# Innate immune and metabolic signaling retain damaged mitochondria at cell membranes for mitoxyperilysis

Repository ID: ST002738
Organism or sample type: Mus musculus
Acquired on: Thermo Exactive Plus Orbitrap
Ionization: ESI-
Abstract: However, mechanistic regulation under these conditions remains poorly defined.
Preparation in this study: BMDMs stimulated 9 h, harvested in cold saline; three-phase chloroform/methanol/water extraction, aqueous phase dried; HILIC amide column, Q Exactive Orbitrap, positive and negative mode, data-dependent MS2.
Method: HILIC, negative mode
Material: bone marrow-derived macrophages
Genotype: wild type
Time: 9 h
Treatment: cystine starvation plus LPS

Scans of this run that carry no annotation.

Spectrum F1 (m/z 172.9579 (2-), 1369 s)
strong (>30%): 131.0826
medium (5-30%): 154.9474

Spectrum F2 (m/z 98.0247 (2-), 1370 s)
strong (>30%): 98.0247
weak (<5%): 50.9645 54.0212 63.5823 71.4529 74.7178 79.9629 96.0622 100.6824 105.1602

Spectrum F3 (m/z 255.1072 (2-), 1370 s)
strong (>30%): 131.0826 173.1044
medium (5-30%): 156.0779

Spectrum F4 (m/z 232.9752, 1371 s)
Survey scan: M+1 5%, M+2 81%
strong (>30%): 59.0133
medium (5-30%): 188.9855

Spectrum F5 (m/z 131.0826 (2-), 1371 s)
strong (>30%): 131.0826
weak (<5%): 83.0612 85.0768 87.0449

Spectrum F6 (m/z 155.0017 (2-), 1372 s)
strong (>30%): 78.9587 84.0452 96.9695
medium (5-30%): 59.0132 69.4849 72.9927 94.0491 136.9174 138.0389 172.9579

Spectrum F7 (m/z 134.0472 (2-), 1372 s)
strong (>30%): 134.0472
medium (5-30%): 107.0250 107.0363
weak (<5%): 65.0139 66.3030 83.2131 84.8773 92.0252 116.0072 149.3527

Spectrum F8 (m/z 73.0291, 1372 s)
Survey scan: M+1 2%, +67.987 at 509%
strong (>30%): 73.0291
weak (<5%): 61.7481 66.9937 70.4732

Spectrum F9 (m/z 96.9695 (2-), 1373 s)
strong (>30%): 78.9587
medium (5-30%): 96.9696

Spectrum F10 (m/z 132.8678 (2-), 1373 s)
strong (>30%): 132.8679
medium (5-30%): 71.0134 115.0037
weak (<5%): 59.0132 72.9927 89.0243

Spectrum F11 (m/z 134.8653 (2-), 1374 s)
strong (>30%): 134.8654
weak (<5%): 75.0083

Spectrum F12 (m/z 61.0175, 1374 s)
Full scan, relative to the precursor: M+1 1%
strong (>30%): 61.0175
weak (<5%): 60.9926

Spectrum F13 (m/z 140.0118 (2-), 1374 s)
strong (>30%): 78.9587
medium (5-30%): 140.0118

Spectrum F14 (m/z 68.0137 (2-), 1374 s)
strong (>30%): 50.0029 68.0137

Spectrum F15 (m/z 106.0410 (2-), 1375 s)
strong (>30%): 106.0410
medium (5-30%): 64.0187 65.0140
weak (<5%): 53.5558 58.1279 62.8633 83.2069 83.8122 100.0278

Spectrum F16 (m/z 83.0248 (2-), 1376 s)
strong (>30%): 83.0248
medium (5-30%): 65.0140 68.0011
weak (<5%): 65.9980 67.8241 76.1829 86.4456 94.2746 96.1775 102.0103

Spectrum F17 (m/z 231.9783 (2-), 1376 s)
strong (>30%): 59.0132
medium (5-30%): 187.9886

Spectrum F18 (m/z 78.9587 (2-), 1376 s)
strong (>30%): 78.9587

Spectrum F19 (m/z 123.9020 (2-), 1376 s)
strong (>30%): 123.9020
weak (<5%): 82.0295 82.0407

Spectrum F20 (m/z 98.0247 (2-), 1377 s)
strong (>30%): 98.0247
weak (<5%): 58.1161 58.7877 59.0212 63.8856 70.3851 78.7253 79.9628 87.6047 87.9404

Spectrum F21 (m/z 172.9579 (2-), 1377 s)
strong (>30%): 131.0826
medium (5-30%): 154.9474

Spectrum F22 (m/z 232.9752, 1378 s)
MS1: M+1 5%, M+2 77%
strong (>30%): 59.0133
medium (5-30%): 188.9855

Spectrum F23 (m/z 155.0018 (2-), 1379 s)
strong (>30%): 84.0452 96.9696
medium (5-30%): 66.0739 67.1608 78.9587 96.0092 138.0393 139.8922 165.4872 172.9577

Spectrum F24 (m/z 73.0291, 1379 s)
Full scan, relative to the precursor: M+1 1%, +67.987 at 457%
strong (>30%): 73.0291
weak (<5%): 58.1040 59.8062 67.5332

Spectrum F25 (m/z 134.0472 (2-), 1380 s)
strong (>30%): 134.0472
medium (5-30%): 107.0362
weak (<5%): 64.0062 65.0140 65.9980 92.0252 96.3762 107.0251 116.0068 132.1983

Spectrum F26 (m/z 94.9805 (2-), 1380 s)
strong (>30%): 76.9697 94.9805
medium (5-30%): 68.0137

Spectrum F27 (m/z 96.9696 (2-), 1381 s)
strong (>30%): 78.9587
medium (5-30%): 96.9695

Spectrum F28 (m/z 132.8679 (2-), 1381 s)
strong (>30%): 132.8679
medium (5-30%): 115.0037
weak (<5%): 59.0132 71.0134 72.9926 89.0243

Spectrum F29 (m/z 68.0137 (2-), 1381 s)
strong (>30%): 50.0029 68.0137
weak (<5%): 65.9980

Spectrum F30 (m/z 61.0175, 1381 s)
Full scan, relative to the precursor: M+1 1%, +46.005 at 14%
strong (>30%): 61.0175
weak (<5%): 60.9881 60.9925

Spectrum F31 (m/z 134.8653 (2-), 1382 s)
strong (>30%): 134.8654
weak (<5%): 75.0085

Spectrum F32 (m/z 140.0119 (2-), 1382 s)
strong (>30%): 78.9587
medium (5-30%): 140.0118

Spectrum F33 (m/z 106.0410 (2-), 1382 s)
strong (>30%): 106.0410
medium (5-30%): 64.0187 65.0140
weak (<5%): 56.6470 64.8500 94.4806 94.4837 103.3864 118.1420

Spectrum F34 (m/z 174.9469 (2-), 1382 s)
strong (>30%): 78.9587
medium (5-30%): 59.0133 156.9443 174.9471
weak (<5%): 132.9818

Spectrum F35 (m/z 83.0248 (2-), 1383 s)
strong (>30%): 83.0248
medium (5-30%): 65.0140 68.0011
weak (<5%): 50.9231 57.2967 63.2085 65.9979 102.8146 104.2815

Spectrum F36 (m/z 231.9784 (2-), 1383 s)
strong (>30%): 59.0132
medium (5-30%): 187.9887

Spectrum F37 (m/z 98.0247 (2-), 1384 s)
strong (>30%): 98.0247
weak (<5%): 55.0867 55.5579 62.5687 63.3364 82.6835 84.7102 84.9827 91.4231 109.7486

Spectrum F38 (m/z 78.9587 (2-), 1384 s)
strong (>30%): 78.9587

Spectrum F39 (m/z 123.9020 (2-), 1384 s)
strong (>30%): 123.9021
weak (<5%): 81.0455 82.0295 82.0407

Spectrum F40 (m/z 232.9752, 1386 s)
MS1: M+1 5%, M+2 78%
strong (>30%): 59.0132
medium (5-30%): 188.9856

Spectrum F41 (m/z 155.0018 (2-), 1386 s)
strong (>30%): 78.9587 84.0452 96.9695 172.9579
medium (5-30%): 73.0748 96.0091 98.7485 136.9176 156.6660 157.1440

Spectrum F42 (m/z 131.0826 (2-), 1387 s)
strong (>30%): 131.0826
weak (<5%): 56.9901 59.3822 75.4981 87.0449 100.8805 103.4112 113.9535 115.0668 118.6832

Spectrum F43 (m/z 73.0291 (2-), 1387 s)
strong (>30%): 73.0291
weak (<5%): 61.8918 67.5188 79.0504

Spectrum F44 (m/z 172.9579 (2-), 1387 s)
strong (>30%): 131.0826 154.9474

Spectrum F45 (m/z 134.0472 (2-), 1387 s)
strong (>30%): 134.0472
medium (5-30%): 107.0251 107.0364
weak (<5%): 65.0139 65.9980 76.6135 91.0298 94.5747 106.0410 136.4941

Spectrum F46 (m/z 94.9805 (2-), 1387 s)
strong (>30%): 76.9697 94.9805
medium (5-30%): 68.0137

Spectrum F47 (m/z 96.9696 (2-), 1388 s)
strong (>30%): 78.9587
medium (5-30%): 96.9695

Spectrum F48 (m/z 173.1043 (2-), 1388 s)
strong (>30%): 131.0826 154.9474
medium (5-30%): 173.1044

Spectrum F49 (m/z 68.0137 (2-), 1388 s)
strong (>30%): 50.0029 68.0137
weak (<5%): 65.9980

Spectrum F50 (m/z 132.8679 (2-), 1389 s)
strong (>30%): 132.8678
medium (5-30%): 115.0037
weak (<5%): 59.0133 71.0134 72.9926

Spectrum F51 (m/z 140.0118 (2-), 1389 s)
strong (>30%): 78.9587
medium (5-30%): 140.0119

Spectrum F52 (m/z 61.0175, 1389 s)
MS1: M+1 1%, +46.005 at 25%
strong (>30%): 61.0175
weak (<5%): 60.9881 60.9926

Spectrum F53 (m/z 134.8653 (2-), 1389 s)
strong (>30%): 134.8653
weak (<5%): 75.0083 92.0253

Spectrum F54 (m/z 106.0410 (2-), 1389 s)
strong (>30%): 106.0410
medium (5-30%): 64.0186 65.0139
weak (<5%): 58.4552 65.7715 66.7155 75.2229 79.2944 88.0079 107.7617

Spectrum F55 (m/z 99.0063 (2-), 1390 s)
strong (>30%): 59.0133
medium (5-30%): 80.9630 99.0088

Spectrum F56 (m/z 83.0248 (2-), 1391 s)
strong (>30%): 83.0248
medium (5-30%): 65.0140
weak (<5%): 60.6914 62.3893 65.5015 65.9979 68.0011 79.1818 87.3425 90.5848

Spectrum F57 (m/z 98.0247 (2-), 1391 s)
strong (>30%): 98.0247
weak (<5%): 59.0121 63.4414 66.9003 78.9381 79.9569 79.9629 87.8096 88.2212 92.9105

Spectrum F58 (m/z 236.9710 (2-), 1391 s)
strong (>30%): 59.0133
medium (5-30%): 133.9681 177.9580

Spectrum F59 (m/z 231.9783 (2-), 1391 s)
strong (>30%): 59.0133
medium (5-30%): 187.9886

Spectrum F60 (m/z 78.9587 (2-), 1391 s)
strong (>30%): 78.9587
